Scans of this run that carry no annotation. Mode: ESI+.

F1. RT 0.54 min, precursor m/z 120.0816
{"mz_values": [68.895,91.054,92.056,93.057,93.070,94.073,102.046,103.054,104.057,105.063,106.059,107.068,116.052,117.057,117.942,118.065,120.079], "intensity_values": [4.0,14.9,4.9,5.2,5.8,2.0,12.7,100.0,15.5,2.3,2.2,2.2,3.2,9.2,2.7,10.7,20.4]}

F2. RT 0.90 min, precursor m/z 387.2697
{"mz_values": [110.069,120.080,127.045,128.070,129.063,140.084,144.100,158.092,169.133,175.122,197.124,203.103,212.155,225.167,228.143,228.180,229.157,231.167,271.170,321.157,349.160,387.269], "intensity_values": [39.5,36.5,26.9,41.6,28.1,27.2,27.9,28.8,28.5,37.7,33.8,40.6,44.1,41.8,26.9,26.2,33.8,39.0,28.3,36.8,27.2,100.0]}

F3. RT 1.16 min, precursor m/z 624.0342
{"mz_values": [125.991,204.972,289.944,291.939,331.951,349.965,351.957,353.959,393.971,413.976,415.973,455.990,457.986,475.993,477.987,540.005,541.005,558.016,559.020,622.029,624.034], "intensity_values": [1.1,1.0,1.2,1.9,2.0,1.0,2.0,1.0,3.5,2.2,3.3,3.4,1.4,4.0,6.4,12.7,1.6,6.1,1.2,100.0,2.2]}

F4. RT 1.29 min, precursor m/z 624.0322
{"mz_values": [287.944,331.954,351.957,353.958,373.964,393.969,413.977,415.972,455.988,475.992,477.988,540.005,541.007,558.016,622.030,624.033], "intensity_values": [1.3,1.8,1.5,1.1,1.0,4.2,1.9,2.8,3.1,4.2,6.2,16.7,1.6,4.7,100.0,4.3]}

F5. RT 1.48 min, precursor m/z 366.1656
{"mz_values": [103.053,110.071,114.055,120.078,130.084,136.077,142.048,143.052,146.054,155.084,159.111,162.053,164.074,165.050,172.113,210.122,217.132,221.091,287.138,302.161,328.115,366.164], "intensity_values": [17.9,20.1,25.2,40.0,17.0,70.5,100.0,21.0,19.5,19.0,18.6,20.8,14.8,21.0,17.3,14.8,17.5,21.5,16.8,19.2,15.0,17.0]}

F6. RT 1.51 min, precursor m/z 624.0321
{"mz_values": [287.946,289.942,311.946,331.952,351.959,353.957,391.966,393.971,395.966,413.975,415.973,416.968,455.987,475.992,477.988,540.004,541.010,558.016,559.010,622.029,624.034], "intensity_values": [1.4,1.9,1.0,3.2,1.2,1.0,1.1,3.8,1.9,3.0,3.6,1.2,3.3,3.6,6.1,12.1,2.0,6.1,1.3,100.0,4.4]}

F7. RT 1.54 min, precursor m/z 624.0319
{"mz_values": [269.938,289.943,291.939,331.955,351.962,393.970,413.975,415.972,416.963,455.987,475.993,477.988,540.005,541.004,558.017,559.013,622.029,624.033], "intensity_values": [1.0,1.1,1.1,2.5,2.0,3.4,2.4,2.0,1.1,2.4,3.9,6.9,15.4,2.0,3.9,1.2,100.0,3.4]}

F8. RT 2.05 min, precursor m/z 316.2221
{"mz_values": [89.074,105.064,146.058,159.089,162.052,171.146,173.127,196.111,207.984,211.081,211.151,217.154,225.999,226.999,237.996,238.042,244.005,260.001,262.019,283.696,288.005,299.144], "intensity_values": [16.0,19.8,25.1,23.9,27.7,93.1,100.0,25.0,19.5,19.8,17.5,32.4,18.3,23.7,17.3,25.6,38.5,19.8,17.3,18.3,17.5,20.2]}

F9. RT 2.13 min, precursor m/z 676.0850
{"mz_values": [136.074,162.056,190.048,262.055,281.994,377.027,379.043,381.055,395.027,397.046,399.060,421.023,423.025,425.043,441.047,451.017,467.039,469.033,470.036,471.039,472.029,507.169], "intensity_values": [13.6,31.9,14.4,12.0,12.3,11.9,25.0,13.7,17.8,33.4,25.7,12.6,68.1,40.6,20.6,29.8,15.9,100.0,32.9,17.9,13.1,11.7]}

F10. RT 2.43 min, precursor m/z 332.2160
{"mz_values": [101.069,110.072,111.098,128.106,129.103,130.061,142.122,148.074,155.073,163.045,173.127,174.136,186.128,187.103,187.143,188.070,195.141,208.074,214.110,227.099,229.152,299.159], "intensity_values": [12.2,13.1,12.0,53.7,12.4,12.8,18.2,14.9,11.9,13.6,100.0,29.4,15.1,20.5,42.4,28.0,15.9,13.0,11.9,13.1,12.4,13.6]}

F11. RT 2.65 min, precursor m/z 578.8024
{"mz_values": [122.058,130.055,136.071,143.114,150.057,155.083,157.060,157.100,186.125,197.130,215.138,216.143,244.091,245.114,283.103,286.138,298.111,334.132,342.218,345.139,347.158,564.291], "intensity_values": [14.8,12.2,12.7,14.6,12.9,16.1,13.6,16.1,12.8,14.9,100.0,21.1,15.4,11.5,10.6,14.3,10.4,10.9,11.7,14.0,10.2,11.0]}

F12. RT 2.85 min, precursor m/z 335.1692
{"mz_values": [120.081,127.087,129.103,136.070,144.100,150.064,160.077,168.078,185.105,186.087,199.091,202.097,204.110,215.140,220.109,221.111,229.132,247.118,256.172,265.129,289.170,335.169], "intensity_values": [45.9,24.6,34.4,27.6,21.4,43.9,28.9,21.1,18.6,19.4,17.1,100.0,77.3,22.1,41.6,18.6,17.6,18.7,16.7,60.6,17.8,63.4]}

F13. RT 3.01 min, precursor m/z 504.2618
{"mz_values": [102.053,120.079,129.100,133.063,136.074,143.116,157.131,159.075,167.077,185.127,187.071,187.106,197.129,201.120,213.161,217.083,263.140,272.126,279.127,280.125,300.149,414.216], "intensity_values": [48.5,91.7,52.1,38.5,81.4,36.0,54.6,46.0,40.7,36.6,44.3,100.0,55.4,44.3,45.7,34.4,36.6,33.8,37.7,33.5,39.3,38.8]}

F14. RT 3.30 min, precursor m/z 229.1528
{"mz_values": [108.085,118.061,127.053,130.062,131.059,145.061,147.058,153.054,154.064,155.065,155.108,164.997,176.069,180.063,181.075,182.078,199.086,200.088,209.073,209.157,218.093,227.078], "intensity_values": [3.4,5.9,6.4,8.5,3.2,5.0,3.4,5.2,41.0,17.1,3.6,3.3,3.6,5.1,100.0,33.9,39.7,22.1,6.9,3.3,3.6,3.9]}

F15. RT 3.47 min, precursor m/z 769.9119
{"mz_values": [183.152,204.136,211.149,215.139,216.142,244.088,270.149,283.086,284.089,300.170,301.097,317.068,429.175,455.315,509.198,524.240,526.214,527.215,528.217,529.224,543.189,625.359], "intensity_values": [8.7,4.7,5.7,57.2,7.8,4.5,4.5,23.1,6.0,5.7,31.6,7.7,4.9,5.2,5.4,5.3,4.5,100.0,35.9,5.4,9.3,4.5]}

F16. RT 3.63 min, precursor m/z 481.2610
{"mz_values": [112.074,116.069,120.081,133.067,136.074,156.077,173.126,183.113,187.106,192.102,195.103,199.176,201.121,216.142,227.100,229.156,249.123,251.097,256.066,284.166,306.991,481.261], "intensity_values": [16.0,13.8,35.5,16.4,24.5,17.9,21.8,13.3,13.7,13.5,14.4,17.8,15.1,13.0,16.4,15.1,18.5,12.9,13.1,13.9,13.3,100.0]}

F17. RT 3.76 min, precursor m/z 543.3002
{"mz_values": [102.055,120.043,120.080,129.102,132.103,133.086,136.077,185.161,187.069,187.105,188.070,201.123,209.103,212.105,213.156,226.122,229.152,235.107,240.134,243.134,257.091,541.258], "intensity_values": [42.6,70.8,75.6,50.7,60.3,40.2,38.9,43.2,38.1,100.0,38.3,64.1,46.1,39.4,78.8,48.0,70.8,99.2,43.2,40.5,76.7,60.3]}

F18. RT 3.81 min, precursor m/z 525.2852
{"mz_values": [120.080,129.100,136.075,143.117,155.080,159.090,171.112,180.105,187.105,199.109,201.125,229.156,235.139,237.131,243.117,278.128,279.130,314.209,342.098,395.084,419.157,525.286], "intensity_values": [23.0,20.2,22.3,11.2,13.3,12.6,14.2,16.8,12.3,12.7,11.7,20.8,11.9,14.7,11.9,11.9,13.9,11.3,24.4,12.5,11.3,100.0]}

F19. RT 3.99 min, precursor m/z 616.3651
{"mz_values": [110.072,130.089,132.100,133.063,136.076,157.136,159.086,171.083,176.064,187.106,197.091,201.089,201.123,214.117,214.158,215.134,228.127,243.132,286.143,295.087,316.161,318.169], "intensity_values": [28.1,38.7,31.4,39.6,51.7,32.5,34.6,26.6,40.5,43.9,59.7,26.2,37.7,100.0,29.2,33.5,39.2,43.7,28.3,37.0,36.2,28.6]}

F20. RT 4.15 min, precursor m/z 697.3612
{"mz_values": [99.045,120.081,126.089,136.075,137.067,168.065,174.077,226.080,229.157,231.096,247.112,294.126,299.207,330.139,376.168,384.223,395.164,401.158,433.231,469.163,695.369,697.362], "intensity_values": [1.0,1.5,0.7,1.2,0.7,0.8,0.7,0.7,0.7,0.7,0.7,0.7,0.7,0.7,0.7,0.7,0.7,0.8,0.8,0.7,0.8,100.0]}

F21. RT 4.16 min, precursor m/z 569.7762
{"mz_values": [120.080,125.069,127.052,129.101,136.075,137.060,159.090,173.125,182.087,187.108,201.122,226.117,229.149,235.110,244.131,247.109,249.114,296.192,313.150,395.217,426.241,444.240], "intensity_values": [42.6,16.3,24.8,39.9,31.1,15.5,21.9,16.6,17.1,25.6,17.9,34.5,24.7,15.8,23.9,100.0,16.7,16.2,16.9,15.6,18.7,20.4]}

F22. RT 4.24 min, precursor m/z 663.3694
{"mz_values": [113.072,136.073,157.094,157.133,159.094,182.082,185.128,201.123,206.121,207.118,213.087,215.139,219.112,243.131,245.126,277.192,279.135,280.136,294.216,298.213,366.163,385.240], "intensity_values": [16.5,19.1,33.6,46.2,22.8,30.4,35.3,43.8,44.3,25.8,20.8,23.0,21.8,21.7,19.1,24.3,100.0,20.3,44.2,25.4,43.9,24.8]}

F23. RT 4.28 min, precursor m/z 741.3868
{"mz_values": [133.086,136.074,166.084,180.103,185.127,191.081,205.090,215.144,226.114,229.117,229.157,258.115,291.100,305.182,320.089,342.248,387.162,408.240,418.206,611.307,739.357,741.388], "intensity_values": [2.6,5.5,4.2,2.9,3.1,2.2,2.2,2.6,2.2,2.3,3.3,2.2,2.3,3.3,2.6,2.3,2.3,2.5,2.3,2.5,2.8,100.0]}

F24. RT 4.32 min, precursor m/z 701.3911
{"mz_values": [120.082,123.041,171.111,180.099,199.180,201.120,215.139,227.101,227.175,229.114,229.154,245.071,250.152,271.108,284.199,342.203,372.242,413.215,415.200,499.250,594.301,701.393], "intensity_values": [11.6,9.6,11.5,16.2,9.8,11.1,11.3,9.5,12.9,11.8,20.3,10.7,30.7,10.0,9.4,9.4,9.6,11.3,11.0,9.7,9.4,100.0]}

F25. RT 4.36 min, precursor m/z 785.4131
{"mz_values": [136.075,163.042,180.096,181.098,218.108,242.147,247.111,251.148,258.111,280.136,293.188,332.101,335.198,392.155,398.177,425.087,429.217,457.213,493.237,643.343,782.370,785.413], "intensity_values": [1.6,1.5,1.3,1.3,1.2,1.3,1.2,1.3,1.2,1.4,1.3,1.2,1.2,1.5,1.2,1.2,1.7,1.6,1.2,1.2,1.3,100.0]}

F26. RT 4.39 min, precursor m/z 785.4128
{"mz_values": [110.070,136.075,180.101,182.075,188.107,208.097,213.087,299.121,305.181,326.156,331.187,346.092,364.157,403.144,422.186,441.718,480.226,516.230,783.266,783.317,783.537,785.413], "intensity_values": [5.1,5.0,7.4,5.1,4.9,5.9,5.4,4.8,7.2,5.1,4.6,5.4,5.5,5.0,4.6,6.9,4.6,4.6,4.6,7.5,4.5,100.0]}

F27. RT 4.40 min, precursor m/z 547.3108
{"mz_values": [110.069,120.082,129.102,136.073,146.079,159.087,168.102,180.101,181.103,187.107,206.116,215.138,218.081,220.098,220.137,229.153,255.134,258.115,259.163,293.183,297.154,423.126], "intensity_values": [7.9,13.5,11.5,16.8,7.7,8.8,12.7,100.0,10.1,7.8,9.8,7.5,9.2,10.3,7.9,7.0,9.2,7.6,10.2,7.3,8.4,9.2]}

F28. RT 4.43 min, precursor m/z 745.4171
{"mz_values": [120.076,130.099,180.103,203.106,205.042,213.121,223.103,225.119,229.152,231.168,247.113,291.168,305.185,314.095,324.122,330.195,354.193,411.111,430.260,440.222,742.465,745.420], "intensity_values": [14.2,14.0,37.8,13.5,12.1,19.0,13.6,13.3,18.7,19.3,12.2,19.0,22.3,13.0,15.8,13.9,15.0,14.7,13.0,12.3,15.1,100.0]}

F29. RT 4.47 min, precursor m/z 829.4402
{"mz_values": [99.043,129.098,159.088,180.102,182.080,199.106,201.123,206.076,215.138,230.110,287.147,293.188,301.077,305.185,312.194,344.151,352.172,426.201,472.206,564.254,739.311,829.438], "intensity_values": [2.8,2.4,2.5,4.3,2.8,2.5,2.4,3.1,4.3,2.7,3.0,3.0,2.3,3.1,2.3,2.4,2.7,2.4,2.8,2.4,3.4,100.0]}

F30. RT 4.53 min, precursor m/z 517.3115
{"mz_values": [110.070,116.069,120.083,129.102,133.059,136.074,162.104,165.086,166.085,180.105,187.144,206.118,207.125,208.110,213.133,225.134,226.136,229.153,233.134,349.204,515.287,517.313], "intensity_values": [28.6,6.4,5.4,5.0,5.3,5.6,6.4,3.5,4.1,16.5,5.2,4.8,4.8,5.6,16.3,100.0,21.3,4.3,4.0,4.4,4.5,25.4]}

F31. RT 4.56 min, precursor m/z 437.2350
{"mz_values": [110.069,120.081,132.078,132.101,133.063,135.041,136.074,139.037,163.038,180.101,192.101,205.048,253.123,271.059,273.155,274.124,279.082,285.098,331.173,391.199,393.212,435.222], "intensity_values": [21.6,21.0,21.0,19.7,35.5,21.9,39.8,27.9,27.9,100.0,19.7,17.4,17.8,17.2,20.0,17.7,18.4,23.5,17.8,17.8,19.1,31.0]}

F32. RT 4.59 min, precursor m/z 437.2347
{"mz_values": [110.070,120.079,126.097,128.067,130.085,133.065,137.063,144.081,146.096,164.115,168.104,177.101,180.102,199.107,204.101,212.107,236.130,261.076,293.164,299.095,309.142,317.151], "intensity_values": [29.7,22.5,19.2,19.2,25.7,52.1,18.5,23.3,21.3,20.0,21.5,19.7,100.0,18.8,28.2,20.3,18.2,18.2,19.0,21.3,20.8,24.8]}

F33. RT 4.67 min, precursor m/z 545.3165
{"mz_values": [120.081,129.099,130.087,133.083,159.089,168.100,173.068,180.102,200.137,201.118,206.116,215.142,229.115,229.151,231.093,253.118,266.118,305.183,306.189,327.164,385.118,543.273], "intensity_values": [49.8,26.6,21.9,31.8,27.4,45.5,34.4,100.0,21.7,32.1,37.5,23.8,26.6,36.6,22.7,21.5,22.4,37.8,24.5,26.4,28.1,26.9]}

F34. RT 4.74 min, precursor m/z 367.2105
{"mz_values": [126.092,145.100,147.116,149.097,173.101,180.101,186.087,197.130,199.146,223.144,228.099,239.176,240.100,249.159,257.189,263.218,267.169,285.186,348.157,349.162,349.201,367.213], "intensity_values": [21.9,22.9,20.3,33.7,20.5,23.4,20.1,20.3,36.6,21.1,98.8,27.7,24.8,40.4,26.9,26.1,21.0,27.2,100.0,25.7,34.0,36.1]}

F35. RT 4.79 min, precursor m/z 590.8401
{"mz_values": [129.101,130.064,136.074,147.109,157.095,157.132,159.091,169.097,177.112,180.102,185.126,226.157,244.165,245.167,270.178,282.179,284.133,355.176,387.170,468.259,525.339,526.344], "intensity_values": [63.0,21.4,22.6,24.6,20.8,29.0,62.5,58.4,32.7,54.3,19.4,20.6,100.0,29.4,29.3,51.8,23.3,30.3,21.8,20.9,40.1,22.2]}

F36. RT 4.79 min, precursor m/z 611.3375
{"mz_values": [120.078,146.060,177.111,180.101,343.164,344.169,345.178,346.181,466.231,467.229,468.243,469.253,470.267,471.263,484.242,486.258,565.296,591.309,608.317,608.816,609.325,611.335], "intensity_values": [18.6,16.9,16.8,81.3,100.0,98.1,72.8,33.0,18.6,16.0,17.3,20.3,56.2,26.5,33.6,42.7,24.0,21.1,19.4,31.9,54.4,96.5]}

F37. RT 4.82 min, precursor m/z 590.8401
{"mz_values": [120.079,129.102,130.067,133.066,147.112,157.062,157.097,157.134,159.090,169.097,180.100,185.128,201.122,207.114,226.154,244.165,270.180,314.171,472.339,525.334,526.336,589.317], "intensity_values": [17.9,46.8,18.7,20.2,18.5,20.5,25.9,29.4,61.9,46.5,54.7,36.4,20.2,19.0,20.5,100.0,55.1,18.8,18.5,20.6,21.1,21.1]}

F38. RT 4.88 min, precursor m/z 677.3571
{"mz_values": [120.077,129.102,133.063,133.086,173.124,177.109,180.102,213.163,215.103,229.152,263.102,285.146,300.119,305.198,331.174,350.134,429.194,431.194,449.209,481.266,674.354,677.362], "intensity_values": [51.9,31.9,96.8,44.4,29.9,42.7,99.8,31.3,43.0,41.7,45.9,32.8,37.8,34.6,36.8,30.4,31.3,30.1,38.5,30.9,32.1,100.0]}

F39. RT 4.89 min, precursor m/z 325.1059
{"mz_values": [108.080,114.053,119.084,120.077,126.053,130.083,138.090,141.060,150.090,164.073,168.101,170.070,180.100,182.117,207.029,207.072,217.160,237.096,241.081,245.169,283.097,291.059], "intensity_values": [55.1,22.9,22.9,20.1,23.9,22.0,16.2,15.6,19.4,24.4,56.0,15.8,100.0,75.6,18.4,23.9,18.2,16.0,17.5,20.5,26.3,17.7]}

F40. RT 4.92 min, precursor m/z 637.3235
{"mz_values": [180.102,271.143,329.148,343.164,344.173,345.175,346.177,468.247,469.256,470.259,471.268,512.238,513.241,637.323], "intensity_values": [1.3,2.7,1.5,36.3,100.0,19.5,3.5,2.4,19.6,6.0,1.7,12.1,3.9,29.0]}

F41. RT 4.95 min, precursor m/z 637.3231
{"mz_values": [180.100,271.142,285.157,329.150,343.165,344.173,345.175,346.178,468.248,469.256,470.260,471.263,512.239,513.241,637.323], "intensity_values": [1.7,2.3,1.2,1.1,40.7,100.0,20.9,3.3,2.3,16.3,4.8,1.0,11.0,3.3,30.1]}

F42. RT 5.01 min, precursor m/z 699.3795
{"mz_values": [120.078,126.091,133.082,159.093,159.116,168.101,177.111,180.101,201.122,215.134,229.155,263.133,301.116,305.185,345.140,349.182,375.192,696.365,696.863,697.297,697.372,699.374], "intensity_values": [11.8,11.8,17.3,10.1,10.4,15.1,10.6,28.0,9.9,10.9,10.8,9.9,16.2,14.8,9.8,11.6,11.2,15.1,12.5,10.2,19.8,100.0]}

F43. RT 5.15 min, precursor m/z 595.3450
{"mz_values": [126.088,129.103,137.060,160.080,168.102,180.101,205.104,215.083,243.136,293.178,303.170,304.172,305.176,314.169,331.231,344.194,345.200,469.278,470.264,515.136,543.129,595.349], "intensity_values": [11.0,10.3,9.8,39.8,18.1,23.6,16.4,28.4,11.8,10.3,100.0,27.1,11.9,16.8,13.2,10.2,10.6,10.0,11.5,14.9,11.5,24.8]}

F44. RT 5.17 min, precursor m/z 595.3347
{"mz_values": [115.083,136.077,160.075,168.104,180.102,181.102,184.069,187.108,205.102,215.137,219.086,229.152,271.094,303.168,304.172,305.178,314.183,332.113,339.145,469.284,470.267,563.320], "intensity_values": [8.5,8.9,16.8,9.5,41.1,11.4,8.9,14.8,13.6,13.6,9.5,12.5,9.2,100.0,38.8,13.3,8.9,8.6,10.6,15.1,21.2,11.2]}

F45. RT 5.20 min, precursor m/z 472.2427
{"mz_values": [110.070,111.069,120.080,156.077,157.076,168.099,173.128,180.101,181.104,187.143,199.180,206.112,243.178,267.150,283.098,285.156,303.168,345.178,423.300,469.308,470.255,470.317], "intensity_values": [7.7,4.2,4.1,8.7,4.3,5.3,3.5,100.0,10.8,3.8,3.7,4.3,3.9,3.4,3.5,3.9,5.5,5.0,6.7,21.2,3.4,9.7]}

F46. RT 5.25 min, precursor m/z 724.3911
{"mz_values": [120.078,159.088,166.082,180.101,225.131,302.127,303.168,305.182,306.146,345.184,401.197,410.188,425.254,474.222,475.226,476.224,592.393,599.308,600.311,601.311,722.373,724.393], "intensity_values": [7.0,8.0,12.2,24.5,7.3,7.0,14.1,8.0,9.3,6.7,6.9,6.8,6.7,66.1,20.1,8.6,6.8,76.3,36.0,6.9,7.9,100.0]}

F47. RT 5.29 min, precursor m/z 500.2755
{"mz_values": [108.077,110.073,130.064,138.092,143.119,166.085,168.100,173.093,180.101,181.109,188.066,194.077,209.106,209.128,229.054,301.150,333.181,341.164,362.128,375.184,377.129,500.271], "intensity_values": [17.8,17.6,23.3,17.9,22.1,24.6,55.4,27.1,100.0,18.1,25.6,21.7,18.7,20.0,22.2,20.8,21.4,22.2,18.6,19.2,19.4,31.4]}

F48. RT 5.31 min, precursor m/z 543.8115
{"mz_values": [120.081,126.092,130.088,131.083,156.079,157.128,162.086,166.090,168.102,169.097,170.063,171.113,173.127,175.124,180.101,183.113,187.104,227.169,232.100,299.076,404.182,430.205], "intensity_values": [23.7,28.8,23.7,21.3,27.2,21.3,21.5,27.6,24.7,21.7,21.3,23.9,24.7,23.7,100.0,21.1,23.3,28.6,20.3,20.9,20.7,20.9]}

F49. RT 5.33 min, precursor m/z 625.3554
{"mz_values": [180.101,301.154,343.167,344.172,345.177,377.172,393.971,455.986,466.232,468.248,469.251,470.252,475.994,477.989,502.259,540.003,541.005,593.332,594.334,595.334,622.027,623.031], "intensity_values": [9.8,7.8,8.5,29.1,7.6,5.4,6.2,5.0,5.1,63.9,25.0,4.4,7.5,5.5,4.2,13.8,5.7,46.8,21.0,4.7,100.0,27.7]}

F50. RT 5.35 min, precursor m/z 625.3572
{"mz_values": [180.101,301.153,329.147,343.163,344.171,345.174,455.983,466.234,467.237,468.248,469.251,470.255,475.995,477.985,540.004,541.008,593.334,594.336,595.336,622.028,623.031,625.356], "intensity_values": [11.4,16.6,5.8,17.9,37.3,12.8,5.2,6.3,4.5,99.9,39.5,8.2,5.3,6.3,15.6,5.2,71.8,30.8,6.0,100.0,30.2,5.0]}

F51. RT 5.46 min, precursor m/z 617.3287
{"mz_values": [133.062,136.077,148.074,166.088,180.102,190.082,192.100,202.084,215.126,315.165,325.143,327.167,328.172,329.149,345.174,367.164,448.261,492.248,493.247,508.205,540.007,617.330], "intensity_values": [15.7,22.4,19.4,13.9,100.0,33.7,16.1,41.4,14.2,23.0,16.9,26.5,14.5,14.0,15.5,27.9,16.2,52.4,26.3,14.8,25.9,81.2]}

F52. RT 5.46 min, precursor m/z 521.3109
{"mz_values": [110.070,126.090,156.077,166.088,168.100,169.096,174.063,180.101,189.127,213.169,230.042,271.142,272.152,273.157,274.166,283.109,396.229,397.232,398.244,411.224,485.124,521.313], "intensity_values": [11.7,18.0,12.3,11.9,18.0,11.9,12.6,52.9,13.8,12.5,14.3,21.1,58.8,100.0,20.5,17.3,84.2,32.6,46.4,12.2,14.4,78.5]}

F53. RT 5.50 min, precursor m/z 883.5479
{"mz_values": [114.100,155.069,180.101,187.104,215.140,227.177,229.154,294.189,316.152,330.204,411.222,429.232,441.274,455.283,456.288,526.360,542.321,554.357,637.386,655.404,656.407,883.544], "intensity_values": [29.6,50.9,47.2,28.1,31.5,53.8,100.0,27.4,35.2,41.1,27.4,28.1,51.6,42.1,28.1,47.4,30.8,75.3,47.4,67.5,27.9,34.5]}

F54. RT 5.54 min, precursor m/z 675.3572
{"mz_values": [133.064,168.103,180.102,181.106,192.097,196.106,215.137,228.087,229.114,273.122,273.162,275.139,291.164,293.185,324.107,346.180,409.165,445.156,476.238,500.239,518.243,519.249], "intensity_values": [41.9,29.1,100.0,28.0,29.1,28.0,30.1,33.7,27.4,28.8,34.3,30.1,71.1,32.4,59.4,27.4,29.9,25.9,25.0,38.1,65.9,34.3]}

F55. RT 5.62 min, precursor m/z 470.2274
{"mz_values": [120.081,133.062,151.038,159.108,162.093,165.066,166.048,168.101,170.058,173.133,180.101,213.162,220.090,271.100,273.125,287.139,288.130,327.137,345.144,346.146,347.152,410.204], "intensity_values": [3.1,3.5,3.1,3.7,3.2,3.2,3.8,6.2,3.9,3.3,14.8,4.3,3.2,4.5,3.1,3.4,4.1,5.1,100.0,18.3,8.5,4.1]}

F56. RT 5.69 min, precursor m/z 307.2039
{"mz_values": [105.070,107.073,108.081,109.088,110.096,119.085,122.097,123.100,126.091,136.112,147.080,164.107,165.091,165.107,180.101,182.118,183.120,247.180,248.184], "intensity_values": [2.3,2.2,3.7,2.0,2.3,2.4,63.3,6.0,5.0,4.8,1.0,15.5,2.0,1.5,1.0,100.0,9.7,16.4,2.0]}

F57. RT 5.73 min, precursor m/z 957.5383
{"mz_values": [131.044,155.066,156.072,168.101,180.100,293.183,294.191,305.188,307.199,345.142,346.160,363.159,364.166,372.151,381.167,470.228,472.241,649.334,651.343,651.464,652.346,653.347], "intensity_values": [1.5,2.1,1.6,2.3,3.7,1.9,1.5,1.5,3.2,1.8,1.5,4.5,1.5,1.5,4.8,1.9,2.0,1.7,100.0,2.8,35.3,10.4]}

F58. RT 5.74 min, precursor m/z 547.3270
{"mz_values": [126.090,180.102,225.137,239.151,271.144,272.150,273.155,283.143,297.159,298.167,299.170,300.176,329.184,379.194,420.228,421.229,422.243,423.247,424.250,428.276,545.311,547.327], "intensity_values": [5.4,10.3,6.9,3.3,12.0,35.2,5.9,4.5,36.0,100.0,27.0,5.0,2.4,2.8,9.5,4.8,68.2,27.4,6.9,2.4,8.0,40.0]}

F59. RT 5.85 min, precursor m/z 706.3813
{"mz_values": [129.101,168.099,180.101,181.105,272.119,289.119,303.136,303.168,343.164,404.217,405.227,414.197,439.186,440.186,455.190,456.211,516.233,564.268,581.298,581.418,582.300,706.380], "intensity_values": [2.7,3.3,17.6,2.8,2.8,6.4,2.5,2.5,2.7,8.4,2.9,5.5,8.8,2.8,2.4,4.4,2.5,2.5,22.8,3.2,9.6,100.0]}

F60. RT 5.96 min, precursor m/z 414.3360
{"mz_values": [93.070,112.075,126.091,133.104,137.057,144.094,150.086,160.111,161.133,164.110,166.084,168.101,179.099,180.101,185.132,220.132,243.143,273.223,343.199,366.206,412.208,414.338], "intensity_values": [17.9,30.1,19.7,22.4,17.5,17.2,29.9,16.9,29.1,19.0,18.9,46.8,17.0,37.7,18.4,17.4,18.4,19.5,18.2,18.4,19.4,100.0]}

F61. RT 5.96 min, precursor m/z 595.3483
{"mz_values": [126.089,133.064,144.082,162.086,168.099,180.100,224.132,250.148,293.186,301.104,301.147,303.167,307.167,344.172,345.181,346.181,437.224,470.263,471.262,580.245,593.319,595.351], "intensity_values": [24.5,14.3,14.4,14.3,35.4,51.4,13.9,15.5,17.4,17.6,13.7,19.5,14.1,13.6,90.1,15.9,14.2,100.0,34.9,15.7,27.4,70.9]}

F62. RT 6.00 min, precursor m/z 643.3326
{"mz_values": [108.080,120.082,126.093,133.059,163.039,168.101,173.124,180.102,190.092,215.141,291.166,303.169,304.171,343.203,349.121,356.215,387.131,493.268,500.239,501.233,502.253,518.250], "intensity_values": [22.6,20.0,20.7,20.8,18.6,33.4,18.9,100.0,22.4,21.5,22.4,18.2,24.7,35.7,20.8,21.5,19.4,18.2,36.8,21.0,20.8,24.2]}

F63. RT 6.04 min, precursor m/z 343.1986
{"mz_values": [91.055,105.073,129.076,136.114,145.102,148.072,149.135,159.099,174.017,180.102,202.077,204.074,204.122,205.046,207.098,211.083,221.115,222.024,234.117,240.060,339.102,343.195], "intensity_values": [13.8,11.2,11.4,10.6,22.7,14.6,11.1,10.6,11.1,28.8,11.1,10.6,11.4,15.5,10.8,10.9,15.3,10.6,15.0,17.1,11.2,100.0]}

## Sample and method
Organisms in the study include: Homo sapiens, Rattus norvegicus
Acquired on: maXis
Preparation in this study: Stool extracts, C18 reversed-phase UHPLC, Bruker maXis Impact QTOF, positive polarity LC-MS/MS.
Material: stool
Method: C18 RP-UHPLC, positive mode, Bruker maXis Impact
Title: Global Stool Dataset - C18-LC-MS/MS Positive polarity
